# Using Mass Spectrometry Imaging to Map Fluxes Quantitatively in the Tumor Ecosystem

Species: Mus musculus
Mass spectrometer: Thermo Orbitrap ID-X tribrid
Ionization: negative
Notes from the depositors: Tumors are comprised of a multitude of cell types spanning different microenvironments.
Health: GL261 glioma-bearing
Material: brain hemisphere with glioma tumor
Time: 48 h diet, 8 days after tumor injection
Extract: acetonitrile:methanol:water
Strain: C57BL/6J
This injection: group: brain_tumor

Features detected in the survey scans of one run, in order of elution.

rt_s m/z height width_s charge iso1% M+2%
28 202.079 1.4e4 19 - - -
40 748.988 3.0e4 7 - - -
41 555.271 3.2e4 12 - - -
41 699.496 3.2e4 7 - - -
41 91.021 3.1e4 24 - - -
41 355.321 3.1e4 9 - - -
41 737.997 2.4e4 5 - - -
41 760.488 2.4e4 16 - - -
43 76.969 3.0e4 28 - - -
43 249.150 2.9e4 10 - - -
43 362.237 2.1e4 7 - - -
43 202.079 3.9e3 20 - - -
45 73.294 3.3e4 7 - - -
45 587.503 3.1e4 7 - - -
45 295.228 2.6e4 7 - - -
45 295.264 2.4e4 10 - - -
45 101.024 2.2e4 15 - - -
45 128.035 1.7e4 22 - - -
45 270.813 1.5e4 19 - - -
46 564.536 3.0e4 7 - - -
46 351.217 2.9e4 13 - - -
46 279.196 2.6e4 5 - - -
48 213.150 3.0e4 7 - - -
48 112.051 2.5e4 16 - - -
48 425.306 2.2e4 7 - - -
48 197.155 2.1e4 8 - - -
50 203.129 3.2e4 12 - - -
50 818.556 2.5e4 10 - - -
50 126.905 2.4e4 17 - - -
51 459.203 3.3e4 8 - - -
51 201.113 3.1e4 10 - - -
51 868.567 2.9e4 13 - - -
51 277.166 2.8e4 12 - - -
51 413.197 2.4e4 10 - - -
51 894.585 2.3e4 12 1 69 -
51 279.124 2.2e4 8 - - -
51 229.145 1.9e4 10 - - -
51 223.028 1.9e4 10 - - -
51 571.289 1.9e4 10 - - -
51 239.060 1.7e4 8 - - -
51 826.559 1.5e4 8 - - -
51 187.007 1.5e4 7 - - -
51 213.015 1.5e4 8 - - -
51 401.291 1.4e4 8 - - -
51 375.275 1.2e4 10 - - -
51 201.150 1.2e4 7 - - -
53 187.134 2.8e4 7 - - -
53 213.113 1.7e4 10 - - -
53 791.591 1.7e4 12 - - -
53 178.054 1.6e4 7 - - -
53 225.113 1.3e4 8 - - -
53 217.108 1.2e4 15 - - -
55 172.106 2.9e4 8 - - -
55 127.076 2.1e4 7 - - -
55 165.041 2.0e4 7 - - -
55 153.092 1.8e4 8 - - -
55 95.980 1.7e4 19 - - -
55 155.071 1.5e4 15 - - -
55 74.991 1.3e4 10 - - -
55 178.051 1.1e4 12 - - -
55 197.118 1.0e4 10 - - -
55 211.098 9.4e3 10 - - -
55 241.108 8.0e3 14 - - -
55 87.009 7.7e3 8 - - -
55 140.986 7.1e3 23 - - -
55 315.181 5.0e3 7 - - -
56 207.012 3.0e4 7 - - -
56 172.991 3.0e4 8 - - -
56 188.100 3.0e4 8 - - -
56 185.082 2.4e4 12 - - -
56 481.247 2.2e4 10 - - -
56 199.098 2.2e4 13 - - -
56 748.530 1.4e4 12 - - -
56 267.114 1.3e4 5 - - -
56 193.087 1.2e4 8 - - -
56 229.156 1.1e4 7 - - -
56 149.009 8.8e3 7 - - -
56 134.061 8.2e3 7 - - -
56 154.087 8.1e3 10 - - -
56 182.964 7.1e3 8 - - -
56 528.310 7.1e3 8 - - -
56 467.735 7.0e3 8 - - -
58 112.052 2.3e4 15 - - -
58 143.070 1.3e4 8 - - -
58 77.970 1.0e4 12 - - -
58 572.218 1.0e4 7 - - -
58 201.077 9.7e3 14 - - -
58 99.045 6.6e3 8 - - -
58 99.020 5.0e3 17 - - -
58 700.530 4.0e3 30 - - -
60 604.325 2.7e4 10 1 34 -
60 169.087 2.2e4 15 - - -
60 628.325 1.5e4 10 - - -
60 75.962 1.3e4 20 - - -
60 151.076 1.2e4 8 - - -
60 96.977 1.2e4 15 - - -
60 148.084 1.2e4 7 - - -
60 210.077 1.1e4 10 - - -
60 566.346 1.1e4 14 - - -
60 457.247 1.0e4 8 - - -
60 73.029 9.9e3 8 - - -
60 139.076 9.1e3 8 - - -
60 78.967 5.7e3 12 - - -
60 93.019 4.6e3 10 - - -
62 540.331 3.2e4 10 1 28 -
62 481.750 2.7e4 12 - - -
62 116.928 2.4e4 17 - - -
62 409.236 2.4e4 10 - - -
62 165.056 2.2e4 5 - - -
62 237.125 1.9e4 19 - - -
62 766.540 1.8e4 22 - - -
62 436.283 1.6e4 10 - - -
62 435.252 1.4e4 8 - - -
62 135.045 1.4e4 7 - - -
62 554.310 1.2e4 7 - - -
62 772.431 1.0e4 10 2 51 -
62 471.263 9.2e3 7 - - -
62 568.362 9.2e3 10 - - -
62 770.922 8.7e3 8 - - -
62 345.207 7.4e3 7 - - -
62 138.020 6.7e3 12 - - -
62 130.087 6.2e3 17 - - -
62 869.578 6.0e3 12 - - -
62 183.066 5.5e3 7 - - -
62 109.041 4.4e3 7 - - -
62 167.035 3.1e3 8 - - -
62 79.957 2.6e3 12 - - -
63 85.029 3.0e4 27 - - -
63 129.056 3.0e4 14 - - -
63 83.025 2.4e4 20 - - -
63 161.082 2.0e4 7 - - -
63 130.931 2.0e4 14 - - -
63 171.066 1.8e4 7 - - -
63 123.901 1.8e4 10 - - -
63 159.066 1.7e4 8 - - -
63 189.077 1.4e4 7 - - -
63 203.093 1.3e4 15 - - -
63 145.051 1.1e4 7 - - -
63 187.061 1.0e4 7 - - -
63 173.046 9.2e3 5 - - -
63 227.093 8.5e3 7 - - -
63 157.051 8.1e3 7 - - -
63 132.929 7.5e3 10 - - -
63 117.055 7.2e3 12 - - -
63 169.051 7.2e3 8 - - -
63 151.040 6.5e3 8 - - -
63 229.108 5.7e3 15 - - -
63 127.040 5.4e3 5 - - -
63 113.024 5.1e3 5 - - -
63 137.061 4.8e3 7 - - -
63 231.087 4.7e3 9 - - -
63 161.045 4.5e3 7 - - -
63 213.077 4.4e3 14 - - -
63 111.009 4.2e3 9 - - -
63 80.965 3.7e3 10 - - -
63 164.072 3.4e3 8 - - -
65 78.959 3.1e4 9 - - -
65 125.899 2.8e4 9 - - -
65 87.045 2.1e4 7 - - -
65 116.934 2.0e4 7 - - -
65 188.093 1.9e4 5 - - -
65 88.040 1.7e4 12 - - -
65 131.035 1.0e4 8 - - -
65 175.062 9.8e3 14 - - -
65 96.970 9.3e3 10 - - -
65 89.941 9.2e3 9 - - -
65 129.019 9.0e3 14 - - -
65 125.024 8.6e3 12 - - -
65 155.002 7.9e3 16 - - -
65 795.556 7.1e3 50 - - -
65 105.044 6.6e3 16 - - -
65 142.051 6.2e3 7 - - -
65 184.061 3.9e3 5 - - -
65 116.072 3.1e3 9 - - -
65 114.020 2.7e3 12 - - -
65 119.035 2.6e3 9 - - -
67 121.029 3.0e4 18 - - -
67 217.083 1.1e4 5 - - -
67 99.926 1.0e4 9 - - -
67 169.098 8.3e3 19 - - -
67 170.997 3.4e3 13 - - -
68 194.906 1.5e4 7 - - -
68 188.045 1.0e4 5 - - -
68 270.976 9.7e3 17 - - -
68 187.072 7.4e3 5 - - -
68 125.898 7.4e3 10 - - -
68 221.012 4.6e3 5 - - -
68 100.986 3.4e3 11 - - -
68 818.594 2.1e3 9 - - -
68 135.029 1.6e3 9 - - -
68 89.004 1.6e3 11 - - -
68 89.018 1.5e3 34 - - -
70 75.008 2.0e4 7 - - -
70 154.947 1.1e4 11 - - -
70 172.958 9.4e3 7 - - -
70 85.030 4.4e3 7 - - -
70 288.986 3.9e3 20 - - -
70 89.028 2.7e3 11 - - -
70 256.086 2.4e3 9 - - -
70 245.043 1.5e3 9 - - -
72 746.516 8.2e3 39 - - -
72 235.954 3.5e3 19 - - -
72 195.906 2.3e3 9 - - -
72 796.561 2.2e3 24 - - -
72 765.529 1.9e3 15 - - -
72 779.567 1.5e3 20 - - -
74 76.969 2.4e4 7 - - -
74 804.576 1.3e4 22 1 28 16
74 763.514 5.7e3 17 - - -
74 885.543 3.9e3 22 - - -
74 742.542 2.8e3 20 - - -
74 751.549 2.4e3 11 - - -
74 284.026 2.1e3 19 - - -
74 789.523 1.9e3 15 - - -
74 832.609 1.8e3 13 - - -
74 723.516 1.6e3 9 - - -
74 739.512 1.5e3 11 - - -
74 851.567 1.5e3 15 - - -
76 157.051 2.4e4 11 - - -
76 121.041 2.1e4 9 - - -
76 95.980 2.1e4 52 1 13 -
76 822.581 6.3e3 21 - - -
76 77.970 4.6e3 7 - - -
76 171.139 3.7e3 9 - - -
76 130.087 3.3e3 19 - - -
76 72.993 3.0e3 30 - - -
76 871.585 2.9e3 15 - - -
76 786.531 2.3e3 24 - - -
76 159.030 2.1e3 11 - - -
76 749.533 1.9e3 24 - - -
76 111.020 1.6e3 11 - - -
78 842.559 1.0e4 34 1 37 -
78 846.591 4.9e3 11 1 41 -
78 102.056 4.2e3 23 - - -
78 117.929 3.9e3 11 - - -
78 772.532 3.6e3 20 - - -
78 115.040 2.3e3 13 - - -
78 751.542 1.5e3 15 1 68 -
80 194.906 2.0e4 26 - - -
80 76.012 1.5e4 19 - - -
80 774.545 7.2e3 35 1 52 -
80 77.013 4.7e3 17 - - -
80 792.542 4.5e3 30 - - -
80 867.562 4.2e3 26 1 66 -
80 767.546 4.0e3 34 - - -
80 818.560 3.4e3 15 - - -
80 76.012 2.8e3 17 - - -
80 113.061 2.2e3 13 - - -
80 272.883 2.0e3 30 - - -
80 834.585 1.8e3 15 - - -
80 894.591 1.7e3 19 - - -
81 75.962 9.4e3 21 - - -
81 71.014 4.3e3 9 - - -
81 195.906 3.2e3 21 - - -
81 738.510 2.6e3 24 - - -
81 722.508 2.5e3 8 - - -
81 158.127 1.8e3 8 - - -
83 108.996 3.1e4 23 - - -
83 835.537 9.5e3 28 - - -
83 93.019 1.6e3 9 - - -
85 129.019 2.6e4 17 1 6 -
85 77.970 5.4e3 11 - - -
87 76.969 1.9e4 8 - - -
87 790.543 1.1e4 30 1 46 -
87 79.030 5.9e3 11 - - -
87 89.021 4.7e3 8 - - -
87 91.030 2.7e3 28 - - -
87 74.025 2.1e3 19 - - -
89 116.927 1.3e4 13 - - -
89 115.002 1.1e4 11 - - -
89 171.139 3.9e3 21 - - -
89 115.040 1.6e3 13 - - -
91 186.046 6.7e3 15 - - -
91 762.512 6.3e3 26 - - -
91 121.039 4.2e3 11 - - -
91 134.895 4.2e3 24 - - -
91 255.229 3.7e3 8 - - -
91 108.995 3.5e3 21 - - -
91 747.519 3.3e3 11 - - -
93 71.014 8.6e3 13 - - -
93 79.030 6.8e3 8 - - -
93 100.934 5.5e3 11 - - -
93 93.035 2.1e3 26 - - -
95 93.001 2.2e4 28 - - -
95 130.944 6.3e3 11 - - -
95 92.022 6.1e3 26 - - -
95 101.061 5.4e3 11 - - -
95 726.545 3.7e3 28 1 60 -
95 748.527 3.4e3 17 - - -
95 96.985 2.3e3 13 - - -
95 819.562 2.1e3 9 - - -
97 848.606 6.5e3 37 1 56 -
97 142.015 6.1e3 22 - - -
97 141.007 4.4e3 11 - - -
97 186.046 3.8e3 8 - - -
97 798.641 2.5e3 24 - - -
97 823.582 2.5e3 11 - - -
97 130.087 2.3e3 17 - - -
97 236.106 2.2e3 31 - - -
97 826.683 1.8e3 15 - - -
98 794.560 1.5e4 32 1 46 -
98 134.047 7.0e3 21 - - -
98 791.596 6.8e3 24 1 50 -
98 99.925 6.8e3 8 - - -
98 774.548 6.0e3 32 - - -
98 772.532 2.8e3 18 - - -
98 728.563 2.6e3 24 - - -
98 619.291 2.5e3 17 1 26 -
98 138.020 2.1e3 33 - - -
98 776.563 1.6e3 36 - - -
100 87.009 2.7e4 9 - - -
100 584.355 1.3e4 15 - - -
100 582.341 1.2e4 19 1 19 -
100 599.322 7.3e3 13 1 31 -
100 524.278 7.0e3 19 - - -
100 118.927 6.6e3 13 - - -
100 557.326 5.9e3 9 - - -
100 836.540 4.6e3 26 - - -
100 117.056 4.3e3 17 - - -
100 92.025 3.7e3 15 - - -
100 464.315 3.5e3 17 - - -
100 116.934 3.0e3 13 - - -
100 325.184 2.9e3 17 - - -
100 775.541 2.5e3 11 - - -
100 728.554 2.3e3 13 - - -
100 194.013 2.3e3 15 - - -
100 138.988 2.1e3 9 - - -
100 463.303 2.0e3 11 - - -
100 763.504 1.9e3 9 - - -
100 85.005 1.8e3 17 - - -
100 744.558 1.8e3 28 - - -
100 793.548 1.7e3 15 - - -
100 808.661 1.5e3 13 - - -
102 133.991 6.2e3 9 - - -
102 276.932 1.9e3 15 - - -
104 116.927 2.8e4 6 - - -
104 480.312 1.3e4 13 1 45 -
104 114.934 1.1e4 13 - - -
104 834.521 8.2e3 15 - - -
104 145.014 7.0e3 17 - - -
106 112.052 3.0e4 26 - - -
106 480.310 2.4e4 11 1 24 -
106 584.359 1.2e4 15 1 35 -
106 524.280 1.1e4 13 1 42 -
106 582.344 1.0e4 11 1 39 -
106 210.008 7.3e3 9 - - -
106 464.316 3.8e3 13 - - -
106 604.329 2.8e3 11 - - -
106 168.050 2.3e3 9 - - -
106 150.056 2.2e3 15 - - -
106 248.080 2.2e3 13 - - -
106 96.970 2.1e3 26 - - -
106 290.776 2.0e3 11 - - -
106 729.566 1.5e3 17 - - -
108 452.279 2.9e4 7 - - -
108 223.036 1.9e4 7 - - -
108 834.534 1.7e4 19 - - -
108 478.295 1.5e4 9 - - -
108 128.035 1.0e4 22 - - -
108 190.054 9.0e3 6 - - -
108 766.543 8.4e3 28 - - -
108 500.279 7.4e3 13 - - -
108 462.299 6.6e3 13 - - -
108 123.902 6.1e3 17 - - -
108 141.007 6.0e3 11 - - -
108 151.040 5.5e3 19 - - -
108 436.284 5.0e3 11 1 33 -
108 409.236 5.0e3 9 - - -
108 288.779 5.0e3 11 - - -
108 311.169 4.9e3 20 - - -
108 100.926 4.8e3 17 - - -
108 540.333 4.7e3 11 - - -
108 325.185 4.6e3 11 - - -
108 159.066 4.5e3 13 - - -
108 171.066 4.3e3 20 - - -
108 270.813 4.0e3 29 - - -
108 792.546 3.7e3 20 - - -
108 68.996 3.4e3 18 - - -
108 89.028 3.4e3 23 - - -
108 798.650 3.4e3 23 - - -
108 93.009 3.2e3 15 - - -
108 103.004 3.2e3 7 - - -
108 97.931 3.1e3 13 - - -
108 239.140 2.9e3 14 - - -
108 157.050 2.8e3 13 - - -
108 87.004 2.6e3 28 - - -
108 125.900 2.4e3 15 - - -
108 836.528 2.3e3 11 - - -
108 297.153 2.3e3 13 - - -
108 105.936 2.1e3 13 - - -
108 101.924 1.9e3 13 - - -
108 435.251 1.7e3 11 - - -
108 165.019 1.6e3 18 - - -
108 192.067 1.6e3 6 - - -
110 189.004 1.2e4 13 - - -
110 111.008 1.2e4 11 - - -
110 87.008 1.2e4 7 - - -
110 147.066 1.2e4 9 - - -
110 469.102 1.2e4 7 - - -
110 129.056 1.1e4 9 - - -
